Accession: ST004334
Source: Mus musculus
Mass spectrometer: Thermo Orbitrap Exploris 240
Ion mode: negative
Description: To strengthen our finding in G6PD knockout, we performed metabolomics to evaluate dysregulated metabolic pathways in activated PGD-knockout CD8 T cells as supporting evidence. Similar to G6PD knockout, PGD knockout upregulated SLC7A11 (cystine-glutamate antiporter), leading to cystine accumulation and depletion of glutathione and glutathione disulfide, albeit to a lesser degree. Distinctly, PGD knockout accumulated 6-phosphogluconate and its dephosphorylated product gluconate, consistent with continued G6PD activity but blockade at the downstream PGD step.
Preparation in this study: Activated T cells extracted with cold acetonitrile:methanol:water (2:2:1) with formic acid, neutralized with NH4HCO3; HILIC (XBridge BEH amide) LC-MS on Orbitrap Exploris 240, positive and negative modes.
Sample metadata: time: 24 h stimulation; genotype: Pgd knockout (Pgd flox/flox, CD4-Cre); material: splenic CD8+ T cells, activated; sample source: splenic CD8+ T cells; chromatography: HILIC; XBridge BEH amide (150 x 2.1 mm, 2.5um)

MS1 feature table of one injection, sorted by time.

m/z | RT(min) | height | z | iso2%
204.971 | 9.61 | 5.6e4 | - | -
272.013 | 9.65 | 3.6e4 | - | -
217.003 | 9.67 | 3.6e5 | - | -
87.020 | 9.67 | 4.1e4 | - | -
245.845 | 9.70 | 7.3e4 | - | -
134.865 | 9.72 | 4.9e5 | - | -
119.035 | 9.72 | 2.4e5 | - | -
249.841 | 9.72 | 3.4e4 | - | -
179.056 | 9.73 | 5.2e5 | - | -
150.017 | 9.73 | 2.6e5 | - | -
263.899 | 9.73 | 4.4e4 | - | -
71.014 | 9.75 | 1.4e5 | - | -
261.902 | 9.75 | 3.3e4 | - | -
121.030 | 9.77 | 4.2e5 | - | -
301.042 | 9.77 | 2.4e5 | 1 | -
337.019 | 9.77 | 4.1e4 | - | -
128.031 | 9.79 | 2.7e5 | - | -
119.035 | 9.79 | 2.7e5 | - | -
452.065 | 9.81 | 7.2e4 | - | -
216.062 | 9.81 | 3.9e4 | - | -
295.025 | 9.81 | 3.7e4 | - | -
488.043 | 9.81 | 3.3e4 | - | -
112.986 | 9.83 | 3.7e5 | - | -
125.901 | 9.87 | 2.1e5 | - | -
73.030 | 9.87 | 1.1e5 | - | -
112.986 | 9.89 | 3.8e5 | - | -
227.202 | 9.89 | 8.2e4 | - | -
236.971 | 9.89 | 5.4e4 | - | -
128.027 | 9.89 | 4.7e4 | - | -
156.912 | 9.89 | 3.5e4 | - | -
132.868 | 9.91 | 5.6e5 | - | -
685.201 | 9.91 | 2.3e5 | 1 | 8
171.139 | 9.91 | 1.6e5 | - | -
71.014 | 9.92 | 3.5e5 | - | -
242.967 | 9.92 | 1.3e5 | 1 | -
123.902 | 9.94 | 5.7e5 | - | -
171.103 | 9.94 | 4.9e4 | - | -
676.698 | 9.94 | 3.4e4 | - | -
132.868 | 9.96 | 4.8e5 | - | -
509.146 | 9.98 | 1.5e5 | 2 | -
176.093 | 9.98 | 3.5e4 | - | -
210.038 | 10.00 | 5.5e5 | 1 | -
295.034 | 10.00 | 2.0e5 | 1 | -
227.693 | 10.00 | 2.0e5 | - | -
308.089 | 10.00 | 1.5e5 | - | -
641.091 | 10.00 | 6.5e4 | - | -
314.866 | 10.00 | 3.6e4 | - | -
129.032 | 10.02 | 2.2e5 | - | -
581.109 | 10.02 | 1.7e5 | 1 | -
446.057 | 10.02 | 1.0e5 | - | -
559.115 | 10.02 | 4.7e4 | - | -
575.092 | 10.02 | 4.5e4 | 1 | -
270.047 | 10.02 | 4.2e4 | - | -
316.864 | 10.02 | 3.8e4 | - | -
202.079 | 10.03 | 2.6e5 | 1 | -
225.934 | 10.03 | 1.7e5 | - | -
216.968 | 10.03 | 1.1e5 | 1 | 47
424.066 | 10.03 | 9.0e4 | 1 | -
408.089 | 10.03 | 6.5e4 | 1 | -
286.025 | 10.03 | 5.1e4 | - | -
732.134 | 10.03 | 4.1e4 | - | -
676.196 | 10.03 | 3.6e4 | - | -
430.083 | 10.05 | 5.9e5 | 1 | 3
227.961 | 10.05 | 2.5e5 | 1 | -
244.965 | 10.05 | 1.0e5 | - | -
227.932 | 10.05 | 8.5e4 | - | -
597.084 | 10.05 | 5.8e4 | - | -
610.148 | 10.05 | 5.2e4 | - | -
226.012 | 10.05 | 3.9e4 | - | -
309.097 | 10.07 | 9.6e4 | - | -
347.034 | 10.07 | 7.4e4 | - | -
311.107 | 10.07 | 4.4e4 | - | -
145.051 | 10.07 | 4.2e4 | - | -
325.053 | 10.07 | 4.0e4 | - | -
128.039 | 10.10 | 7.4e5 | 1 | 63
119.035 | 10.10 | 4.1e5 | - | -
128.040 | 10.10 | 2.8e5 | 1 | 6
99.045 | 10.10 | 6.4e4 | - | -
77.025 | 10.10 | 5.2e4 | - | -
482.115 | 10.10 | 3.8e4 | - | -
281.064 | 10.10 | 3.6e4 | - | -
181.060 | 10.10 | 3.5e4 | - | -
308.108 | 10.12 | 1.2e5 | 1 | -
129.041 | 10.12 | 4.9e4 | - | -
459.122 | 10.12 | 4.7e4 | - | -
518.129 | 10.12 | 4.3e4 | - | -
308.117 | 10.12 | 4.0e4 | - | -
227.691 | 10.15 | 1.6e5 | - | -
213.013 | 10.15 | 1.0e5 | - | -
222.038 | 10.15 | 8.3e4 | - | -
86.000 | 10.15 | 6.6e4 | - | -
91.031 | 10.15 | 4.7e4 | - | -
361.061 | 10.15 | 4.5e4 | - | -
218.006 | 10.15 | 4.0e4 | - | -
481.105 | 10.15 | 3.8e4 | - | -
114.056 | 10.15 | 3.8e4 | - | -
308.090 | 10.17 | 1.3e5 | - | -
239.077 | 10.17 | 1.0e5 | 1 | -
331.091 | 10.17 | 8.7e4 | 1 | -
232.020 | 10.17 | 8.0e4 | - | -
330.081 | 10.17 | 7.3e4 | 1 | -
119.035 | 10.19 | 4.4e5 | 1 | -
248.973 | 10.19 | 3.1e5 | - | -
234.976 | 10.19 | 1.5e5 | 1 | -
314.946 | 10.19 | 8.9e4 | - | -
85.029 | 10.19 | 7.1e4 | - | -
426.056 | 10.19 | 3.8e4 | - | -
201.026 | 10.22 | 5.3e5 | 1 | 13
240.970 | 10.22 | 2.7e5 | - | -
87.009 | 10.22 | 2.1e5 | - | -
275.032 | 10.22 | 1.6e5 | 1 | -
360.129 | 10.22 | 1.5e5 | 1 | -
149.046 | 10.22 | 1.3e5 | - | -
136.863 | 10.22 | 9.5e4 | - | -
261.059 | 10.22 | 7.1e4 | - | -
359.118 | 10.22 | 6.5e4 | - | -
115.004 | 10.22 | 5.7e4 | - | -
328.107 | 10.22 | 4.1e4 | - | -
217.003 | 10.24 | 7.1e5 | - | -
366.108 | 10.24 | 5.1e5 | - | -
161.046 | 10.24 | 4.6e5 | 1 | 12
242.052 | 10.24 | 3.8e5 | 1 | -
153.017 | 10.24 | 1.9e5 | 1 | -
262.070 | 10.24 | 9.3e4 | - | -
156.991 | 10.24 | 8.7e4 | - | -
202.049 | 10.24 | 4.8e4 | - | -
113.025 | 10.27 | 6.2e5 | 1 | -
101.025 | 10.27 | 6.0e5 | 1 | -
143.035 | 10.27 | 5.0e5 | 1 | -
146.046 | 10.27 | 3.7e5 | 1 | -
131.035 | 10.27 | 2.1e5 | - | -
326.110 | 10.27 | 5.2e4 | - | -
116.072 | 10.30 | 6.3e5 | - | -
134.866 | 10.30 | 3.6e5 | - | -
193.035 | 10.30 | 9.0e4 | - | -
142.020 | 10.30 | 8.0e4 | - | -
283.030 | 10.32 | 6.9e4 | - | -
327.064 | 10.32 | 4.0e4 | - | -
304.071 | 10.35 | 4.0e5 | 1 | 3
206.011 | 10.35 | 1.6e5 | - | -
174.992 | 10.35 | 9.0e4 | - | -
144.030 | 10.35 | 5.1e4 | - | -
218.011 | 10.35 | 3.9e4 | - | -
333.092 | 10.38 | 3.1e5 | 1 | 5
376.073 | 10.38 | 9.5e4 | - | -
338.110 | 10.38 | 9.1e4 | - | -
129.020 | 10.38 | 9.0e4 | - | -
223.046 | 10.38 | 6.0e4 | - | -
289.102 | 10.38 | 3.3e4 | - | -
199.969 | 10.40 | 5.2e5 | 1 | 7
158.046 | 10.40 | 4.1e5 | 1 | -
312.094 | 10.43 | 7.2e5 | 1 | 2
509.146 | 10.43 | 4.9e5 | 2 | -
102.020 | 10.43 | 4.3e5 | - | -
173.057 | 10.43 | 2.0e5 | - | -
135.030 | 10.43 | 1.9e5 | - | -
279.027 | 10.43 | 1.1e5 | - | -
320.080 | 10.43 | 8.2e4 | - | -
442.111 | 10.43 | 5.1e4 | 1 | -
293.069 | 10.43 | 4.9e4 | - | -
105.019 | 10.45 | 3.8e5 | - | -
99.006 | 10.45 | 1.9e5 | - | -
310.997 | 10.45 | 5.7e4 | - | -
111.020 | 10.47 | 2.4e5 | - | -
201.113 | 10.47 | 8.1e4 | - | -
132.034 | 10.47 | 5.7e4 | - | -
199.098 | 10.47 | 3.9e4 | - | -
187.072 | 10.47 | 3.6e4 | - | -
182.057 | 10.49 | 3.6e5 | 1 | -
365.180 | 10.49 | 6.1e4 | - | -
323.080 | 10.51 | 5.6e5 | 1 | 3
321.156 | 10.51 | 1.5e5 | 1 | -
155.046 | 10.51 | 1.4e5 | - | -
322.083 | 10.51 | 1.2e5 | - | -
127.051 | 10.51 | 1.1e5 | - | -
315.094 | 10.51 | 1.1e5 | - | -
189.077 | 10.51 | 1.0e5 | - | -
298.072 | 10.51 | 9.2e4 | - | -
242.044 | 10.51 | 6.7e4 | - | -
217.952 | 10.51 | 6.4e4 | - | -
88.040 | 10.51 | 6.3e4 | - | -
305.045 | 10.51 | 6.0e4 | - | -
129.067 | 10.51 | 5.2e4 | - | -
168.981 | 10.51 | 5.1e4 | - | -
111.056 | 10.51 | 4.9e4 | - | -
330.041 | 10.51 | 4.9e4 | - | -
154.966 | 10.51 | 3.8e4 | - | -
196.011 | 10.53 | 6.1e5 | 1 | 8
94.981 | 10.53 | 6.1e5 | - | -
187.098 | 10.53 | 5.0e5 | 1 | -
121.030 | 10.53 | 4.8e5 | - | -
159.041 | 10.53 | 3.4e5 | 1 | -
279.053 | 10.53 | 2.8e5 | - | -
307.140 | 10.53 | 2.5e5 | 1 | -
74.007 | 10.53 | 2.4e5 | - | -
263.114 | 10.53 | 2.4e5 | 1 | -
75.009 | 10.53 | 1.8e5 | - | -
291.145 | 10.53 | 1.7e5 | 1 | -
164.000 | 10.53 | 1.7e5 | - | -
144.013 | 10.53 | 1.6e5 | - | -
